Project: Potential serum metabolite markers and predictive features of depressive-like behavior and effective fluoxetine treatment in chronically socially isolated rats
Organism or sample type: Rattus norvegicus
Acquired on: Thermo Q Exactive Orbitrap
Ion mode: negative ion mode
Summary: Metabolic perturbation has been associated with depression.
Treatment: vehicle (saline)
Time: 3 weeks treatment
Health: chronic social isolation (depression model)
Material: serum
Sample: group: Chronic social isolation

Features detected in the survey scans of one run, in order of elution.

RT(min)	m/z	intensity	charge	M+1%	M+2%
8.87	829.6445	2.1e5	-	-	-
8.87	831.6592	1.6e5	1	46	-
8.87	845.6754	7.7e4	-	-	-
8.87	140.9873	7.3e4	-	-	-
8.87	803.6283	7.1e4	-	-	-
8.87	180.0672	4.7e4	-	-	-
8.87	120.0137	4.3e4	-	-	-
8.87	283.0781	2.6e4	-	-	-
8.87	107.0248	1.9e4	-	-	-
8.92	129.0570	2.7e5	-	-	-
8.98	300.0393	3.0e5	-	-	-
8.98	117.0553	2.6e5	-	-	-
8.98	143.0714	9.7e4	-	-	-
8.98	121.0420	7.0e4	-	-	-
8.98	127.0162	3.5e4	-	-	-
8.98	294.1793	3.3e4	-	-	-
9.03	378.2414	2.6e5	-	-	-
9.03	748.4242	2.2e5	-	-	-
9.03	180.0345	1.9e5	-	-	-
9.03	303.2330	8.6e4	-	-	-
9.03	155.8753	8.1e4	-	-	-
9.03	89.0341	6.5e4	-	-	-
9.03	185.1190	2.5e4	-	-	-
9.03	145.0882	2.4e4	-	-	-
9.08	632.3579	3.7e5	-	-	-
9.08	183.0054	4.8e4	-	-	-
9.08	243.9682	2.6e4	-	-	-
9.14	62.9294	5.0e5	-	-	-
9.14	506.3253	4.5e5	1	28	-
9.14	266.0881	2.3e5	-	-	-
9.14	610.3725	1.4e5	-	-	-
9.14	586.3169	8.9e4	-	-	-
9.20	60.0378	5.4e5	-	-	-
9.20	256.0595	4.7e5	-	-	-
9.20	227.0776	3.7e5	-	-	-
9.20	132.8690	3.6e5	-	-	-
9.20	135.0860	2.8e5	-	-	-
9.20	608.3573	2.5e5	-	-	-
9.20	562.3160	2.0e5	-	-	-
9.20	552.3320	1.6e5	-	-	-
9.20	258.0564	1.6e5	-	-	-
9.20	60.2616	1.3e5	-	-	-
9.20	494.3253	1.1e5	-	-	-
9.20	144.0677	3.4e4	-	-	-
9.25	154.0587	3.9e5	-	-	-
9.25	720.3942	3.2e5	-	-	-
9.25	255.2331	3.1e5	1	24	-
9.25	544.3187	2.8e5	-	-	-
9.25	582.3378	8.0e4	-	-	-
9.25	159.0673	4.1e4	-	-	-
9.31	518.2826	5.7e5	-	-	-
9.31	710.3660	5.6e5	1	31	34
9.31	466.2940	3.2e5	-	-	-
9.31	175.0366	2.3e5	-	-	-
9.31	478.2936	2.3e5	-	-	-
9.31	604.3248	2.2e5	-	-	-
9.31	231.9321	2.2e5	-	-	-
9.31	131.0726	1.5e5	-	-	-
9.31	187.1096	1.4e5	-	-	-
9.31	734.3645	8.8e4	-	-	-
9.31	187.9427	6.8e4	-	-	-
9.31	114.0573	5.3e4	-	-	-
9.31	193.0722	3.7e4	-	-	-
9.36	544.3356	4.5e5	-	-	-
9.36	378.2414	2.8e5	-	-	-
9.36	86.0001	2.6e5	-	-	-
9.36	125.8744	2.5e5	-	-	-
9.36	136.8643	2.1e5	-	-	-
9.36	184.0986	1.9e5	-	-	-
9.36	127.8715	1.8e5	-	-	-
9.36	132.0314	1.3e5	-	-	-
9.36	355.0671	1.2e5	-	-	-
9.36	380.2573	9.9e4	-	-	-
9.36	89.0299	8.0e4	-	-	-
9.36	172.9935	5.0e4	-	-	-
9.36	93.0096	4.8e4	-	-	-
9.36	122.0009	2.8e4	-	-	-
9.42	259.8158	3.9e5	-	-	-
9.42	71.0139	3.1e5	-	-	-
9.42	173.0098	2.3e5	-	-	-
9.42	120.9025	4.0e4	-	-	-
9.47	570.2968	3.5e5	-	-	-
9.47	313.0562	3.2e5	-	-	-
9.47	246.0470	7.3e4	-	-	-
9.47	447.0609	6.0e4	-	-	-
9.53	134.8664	5.0e5	-	-	-
9.58	152.9875	5.1e5	-	-	-
9.58	133.0155	4.9e5	-	-	-
9.58	215.0136	4.7e5	-	-	-
9.58	130.0885	3.9e5	-	-	-
9.58	285.0613	3.3e5	-	-	-
9.58	292.1403	2.7e5	-	-	-
9.58	215.0004	2.7e5	-	-	-
9.58	152.0495	2.3e5	-	-	-
9.58	205.8403	1.4e5	-	-	-
9.58	92.9755	1.1e5	-	-	-
9.58	157.0152	1.1e5	-	-	-
9.58	150.0499	8.1e4	-	-	-
9.58	83.0255	7.3e4	-	-	-
9.63	217.0161	5.3e5	-	-	-
9.63	94.9259	4.6e5	-	-	-
9.63	303.9209	3.3e5	-	-	-
9.63	341.8945	2.6e5	-	-	-
9.63	99.0097	1.9e5	-	-	-
9.63	305.9180	1.6e5	-	-	-
9.63	96.9230	9.1e4	-	-	-
9.63	700.1708	7.8e4	-	-	-
9.63	125.0256	7.3e4	-	-	-
9.63	138.8612	5.9e4	-	-	-
9.68	215.1180	5.9e5	-	-	-
9.68	214.9470	5.0e5	-	-	-
9.68	323.0365	4.8e5	-	-	-
9.68	537.0463	4.4e5	-	-	-
9.68	321.0389	4.4e5	-	-	-
9.68	246.9916	3.6e5	-	-	-
9.68	165.0413	3.4e5	-	-	-
9.68	376.0394	3.3e5	-	-	-
9.68	85.0299	3.2e5	-	-	-
9.68	535.0482	3.2e5	-	-	-
9.68	374.0423	2.8e5	-	-	-
9.68	217.1155	2.3e5	-	-	-
9.68	268.0360	2.1e5	-	-	-
9.68	482.0462	1.9e5	-	-	-
9.68	95.0147	1.5e5	-	-	-
9.68	533.0508	1.3e5	-	-	-
9.68	328.1169	1.2e5	-	-	-
9.68	155.0128	1.2e5	-	-	-
9.68	202.1084	7.8e4	-	-	-
9.68	121.0308	7.3e4	-	-	-
9.68	177.0299	6.4e4	-	-	-
9.74	223.0466	3.4e5	-	-	-
9.74	339.8978	2.7e5	-	-	-
9.74	484.0427	1.3e5	-	-	-
9.74	89.0474	1.1e5	-	-	-
9.79	245.1142	5.5e5	-	-	-
9.79	247.0402	3.9e5	-	-	-
9.79	192.0521	1.8e5	-	-	-
9.79	227.1044	1.3e5	-	-	-
9.79	300.9840	5.9e4	-	-	-
9.85	330.4814	5.9e5	-	-	-
9.85	463.9878	3.0e5	-	-	-
9.85	435.4883	1.7e5	-	-	-
9.85	695.9994	1.7e5	-	-	-
9.85	625.9937	1.4e5	1	64	-
9.85	384.4834	1.4e5	-	-	-
9.85	497.6592	1.4e5	-	-	-
9.85	514.9926	1.2e5	-	-	-
9.85	438.4847	7.4e4	-	-	-
9.85	392.0141	6.7e4	-	-	-
9.85	731.3340	4.4e4	-	-	-
9.90	622.9974	2.1e5	-	-	-
9.90	408.9867	2.1e5	-	-	-
9.90	498.9901	1.7e5	-	-	-
9.90	695.3335	1.7e5	-	-	-
9.90	838.0068	1.7e5	-	-	-
9.90	499.6552	1.6e5	-	-	-
9.90	332.4785	1.6e5	-	-	-
9.90	516.9915	1.3e5	-	-	-
9.90	621.0009	1.3e5	-	-	-
9.90	569.9958	1.3e5	-	-	-
9.90	730.0033	9.7e4	-	-	-
9.90	731.0010	8.7e4	-	-	-
9.96	382.4859	2.4e5	-	-	-
9.96	570.9930	1.3e5	-	-	-
9.96	182.9980	1.0e5	-	-	-
9.96	208.9354	9.3e4	-	-	-
9.96	836.6763	8.1e4	3	151	-
9.96	660.6624	8.1e4	-	-	-
9.96	758.5005	7.0e4	-	-	-
9.96	380.4887	5.7e4	-	-	-
10.01	82.9545	5.7e5	-	-	-
10.01	407.9893	3.8e5	-	-	-
10.01	327.4858	3.7e5	-	-	-
10.01	489.4910	3.2e5	-	-	-
10.01	125.0023	3.1e5	-	-	-
10.01	358.9800	3.0e5	-	-	-
10.01	596.4957	2.9e5	-	-	-
10.01	694.6680	2.8e5	-	-	-
10.01	383.4842	2.6e5	-	-	-
10.01	436.4873	2.6e5	-	-	-
10.01	488.4920	2.5e5	-	-	-
10.01	490.4894	2.5e5	-	-	-
10.01	694.0012	2.3e5	-	-	-
10.01	525.0338	2.2e5	-	-	-
10.01	168.8331	1.9e5	-	-	-
10.01	410.9841	1.8e5	-	-	-
10.01	551.9924	1.7e5	-	-	-
10.01	199.0203	1.6e5	-	-	-
10.01	84.9517	1.6e5	-	-	-
10.01	599.4915	1.5e5	-	-	-
10.01	697.3300	1.4e5	-	-	-
10.01	568.9951	1.4e5	-	-	-
10.01	302.9810	1.3e5	-	-	-
10.01	545.4901	1.2e5	-	-	-
10.01	840.0023	1.2e5	-	-	-
10.01	783.0064	1.1e5	-	-	-
10.06	102.0571	4.4e5	-	-	-
10.06	213.0176	4.4e5	-	-	-
10.06	197.0228	4.3e5	-	-	-
10.06	125.8743	4.1e5	-	-	-
10.06	100.9346	3.2e5	-	-	-
10.06	205.8404	2.5e5	-	-	-
10.06	127.8715	2.1e5	-	-	-
10.06	178.0518	2.0e5	-	-	-
10.06	78.9192	1.1e5	-	-	-
10.06	349.0024	9.5e4	-	-	-
10.12	117.0207	4.8e5	-	-	-
10.12	116.9085	2.0e5	-	-	-
10.12	217.1155	1.8e5	-	-	-
10.12	122.0261	1.8e5	-	-	-
10.12	293.1141	1.7e5	-	-	-
10.12	154.8513	1.6e5	-	-	-
10.12	130.9312	1.5e5	-	-	-
10.12	144.0677	7.8e4	-	-	-
10.12	187.0983	7.3e4	-	-	-
10.12	116.0367	6.0e4	-	-	-
10.17	165.0413	5.4e5	-	-	-
10.17	114.0290	5.4e5	-	-	-
10.17	339.8978	5.0e5	-	-	-
10.17	125.0256	4.7e5	-	-	-
10.17	95.0147	4.5e5	-	-	-
10.17	89.0224	4.2e5	-	-	-
10.17	72.9932	3.1e5	-	-	-
10.17	360.1300	2.7e5	-	-	-
10.17	73.0296	2.6e5	-	-	-
10.17	83.0143	2.6e5	-	-	-
10.17	129.0206	2.1e5	-	-	-
10.17	115.0413	1.9e5	-	-	-
10.17	170.8718	1.8e5	-	-	-
10.17	158.0832	1.6e5	-	-	-
10.17	198.0235	1.5e5	-	-	-
10.17	89.0024	1.4e5	-	-	-
10.17	156.8482	1.4e5	-	-	-
10.17	133.0518	1.0e5	-	-	-
10.17	126.8822	1.0e5	-	-	-
10.17	128.8793	1.0e5	-	-	-
10.17	162.9834	6.9e4	-	-	-
10.17	159.0673	5.2e4	-	-	-
10.22	242.0522	4.1e5	-	-	-
10.22	89.0223	3.5e5	-	-	-
10.22	129.0570	3.5e5	-	-	-
10.22	342.0830	3.3e5	-	-	-
10.22	239.0775	2.9e5	-	-	-
10.22	309.0230	2.1e5	-	-	-
10.22	99.0097	2.0e5	-	-	-
10.22	290.9625	1.7e5	-	-	-
10.22	115.0050	1.6e5	-	-	-
10.22	219.0150	1.5e5	-	-	-
10.22	145.0517	1.2e5	-	-	-
10.22	96.0099	9.0e4	-	-	-
10.28	212.0241	3.2e5	-	-	-
10.28	155.8752	2.8e5	-	-	-
10.28	86.0001	2.2e5	-	-	-
10.28	89.0300	1.4e5	-	-	-
10.28	174.9084	1.2e5	-	-	-
10.28	89.0475	9.8e4	-	-	-
10.28	112.8973	9.8e4	-	-	-
10.28	378.2413	5.3e4	-	-	-
10.28	93.0101	4.2e4	-	-	-
10.28	88.0046	3.6e4	-	-	-
10.28	138.0208	3.4e4	-	-	-
10.33	66.0097	8.5e4	-	-	-
10.33	83.0254	6.4e4	-	-	-
10.33	146.0833	4.6e4	-	-	-
10.39	149.9955	5.5e5	-	-	-
10.39	162.9580	1.3e5	-	-	-
10.39	130.0521	9.5e4	-	-	-
10.39	164.9548	5.0e4	-	-	-
10.39	138.0318	3.2e4	-	-	-
10.39	89.0068	2.5e4	-	-	-
10.44	89.0221	4.0e5	-	-	-
10.44	90.0195	5.4e4	-	-	-
10.44	392.9845	5.1e4	-	-	-
10.44	122.9273	5.0e4	-	-	-
10.44	98.0257	2.9e4	-	-	-
10.44	278.1245	2.7e4	-	-	-
10.44	140.0364	2.2e4	-	-	-
10.50	286.8533	5.6e5	-	-	-
10.50	89.0227	3.4e5	-	-	-
10.50	288.8508	2.6e5	-	-	-
10.50	372.8121	2.6e5	-	-	-
10.50	132.0677	2.5e5	-	-	-
10.50	202.8928	2.0e5	-	-	-
10.50	89.0344	1.1e5	-	-	-
10.50	89.0028	1.1e5	-	-	-
10.50	128.9783	1.0e5	-	-	-
10.50	89.0162	9.3e4	-	-	-
10.50	128.9461	9.0e4	-	-	-
10.50	204.8898	7.8e4	-	-	-
10.50	60.9757	7.8e4	-	-	-
10.50	458.7720	7.1e4	-	-	-
10.50	73.0296	5.0e4	-	-	-
10.50	145.9508	5.0e4	-	-	-
10.50	290.8487	4.8e4	-	-	-
10.50	111.0101	4.7e4	-	-	-
10.50	534.7900	3.1e4	-	-	-
10.55	370.8147	4.7e5	-	-	-
10.55	128.9569	4.3e5	-	-	-
10.55	454.7761	3.9e5	-	-	-
10.55	538.7372	3.4e5	-	-	-
10.55	456.7736	2.7e5	-	-	-
10.55	540.7347	2.5e5	-	-	-
10.55	624.6972	2.5e5	-	-	-
10.55	706.6610	1.8e5	-	-	-
10.55	708.6588	1.7e5	-	-	-
10.55	256.9473	1.4e5	-	-	-
10.55	280.9083	1.1e5	-	-	-
10.55	364.8693	1.1e5	-	-	-
10.55	448.8309	1.0e5	-	-	-
10.55	128.9702	8.0e4	-	-	-
10.55	542.7326	7.9e4	-	-	-
10.55	626.6952	6.3e4	-	-	-
10.55	374.8104	6.1e4	-	-	-
10.55	470.8748	5.3e4	-	-	-
10.55	510.8290	5.1e4	-	-	-
10.55	678.7528	4.9e4	-	-	-
10.55	554.8364	4.7e4	-	-	-
10.55	224.0781	4.6e4	-	-	-
10.55	144.0465	3.6e4	-	-	-
10.55	94.9727	2.9e4	-	-	-
10.55	194.0827	1.9e4	-	-	-
10.61	884.6125	5.6e5	-	-	-
10.61	720.6862	5.6e5	-	-	-
10.61	758.6703	4.9e5	-	-	-
10.61	468.8006	4.7e5	-	-	-
10.61	804.6481	4.4e5	1	10	-
10.61	886.6105	4.1e5	-	-	-
10.61	384.8391	3.7e5	-	-	-
10.61	843.6317	3.4e5	-	-	-
10.61	622.6991	2.9e5	-	-	-
10.61	674.7090	2.8e5	-	-	-
10.61	340.9083	2.3e5	-	-	-
10.61	300.8778	1.9e5	-	-	-
10.61	424.8700	1.9e5	-	-	-
10.61	508.8310	1.6e5	-	-	-
10.61	790.6228	1.4e5	-	-	-
10.61	592.7928	1.3e5	-	-	-
10.61	792.6208	1.2e5	-	-	-
10.61	676.7541	9.2e4	-	-	-
10.61	142.9764	8.5e4	-	-	-
10.61	722.6853	8.3e4	-	-	-
10.61	426.8678	8.2e4	-	-	-
10.61	594.7901	7.4e4	-	-	-
10.61	638.7247	7.2e4	-	-	-
10.61	132.9631	7.0e4	-	-	-
10.61	170.9711	6.7e4	-	-	-
10.61	394.8590	6.6e4	-	-	-
10.61	89.0465	6.2e4	-	-	-
10.61	616.7541	6.0e4	-	-	-
10.61	646.7435	6.0e4	-	-	-
10.61	710.6574	5.8e4	-	-	-
10.61	74.2221	5.6e4	-	-	-
10.61	310.8978	5.4e4	-	-	-
10.61	794.6189	4.9e4	-	-	-
10.61	342.9067	4.7e4	-	-	-
10.61	730.7045	4.6e4	-	-	-
10.61	638.7985	4.3e4	-	-	-
10.61	95.2133	4.2e4	-	-	-
10.61	700.7156	3.8e4	-	-	-
10.61	89.0138	3.5e4	-	-	-
10.61	187.0021	3.3e4	-	-	-
10.61	784.6762	3.2e4	-	-	-
10.61	142.0519	2.4e4	-	-	-
10.61	195.0517	2.4e4	-	-	-
10.61	450.8287	1.9e4	-	-	-
10.67	128.9674	2.6e5	-	-	-
10.67	128.9770	9.8e4	-	-	-
10.67	532.7917	8.9e4	-	-	-
10.67	386.9137	5.9e4	-	-	-
10.67	84.9696	4.5e4	-	-	-
10.67	216.9176	4.0e4	-	-	-
10.67	127.0162	3.9e4	-	-	-
10.67	366.8680	3.8e4	-	-	-
10.67	358.8511	1.9e4	-	-	-
10.72	218.9916	1.4e5	-	-	-
10.72	121.0307	8.5e4	-	-	-
10.72	196.9476	7.5e4	-	-	-
10.72	89.0354	6.2e4	-	-	-
10.72	90.0311	4.8e4	-	-	-
10.72	126.0322	2.9e4	-	-	-
10.72	123.0101	2.1e4	-	-	-
10.77	263.0971	2.3e5	-	-	-
10.77	81.0462	7.2e4	-	-	-
10.77	217.1195	6.4e4	-	-	-
10.77	378.2415	2.4e4	-	-	-
10.77	76.0123	1.8e4	-	-	-
10.77	110.0009	1.2e4	-	-	-
10.83	116.9299	3.2e5	-	-	-
10.83	100.9346	3.1e5	-	-	-
10.83	99.9267	2.3e5	-	-	-
10.83	245.1143	2.2e5	-	-	-
10.83	115.9220	2.1e5	-	-	-
10.83	144.9245	2.1e5	-	-	-
10.83	173.9634	1.0e5	-	-	-
10.83	66.0097	8.7e4	-	-	-
10.83	244.9682	8.6e4	-	-	-
10.83	758.9140	7.2e4	2	71	-
10.83	263.0173	5.5e4	-	-	-
10.83	201.9583	5.1e4	-	-	-
10.83	101.9348	4.2e4	-	-	-
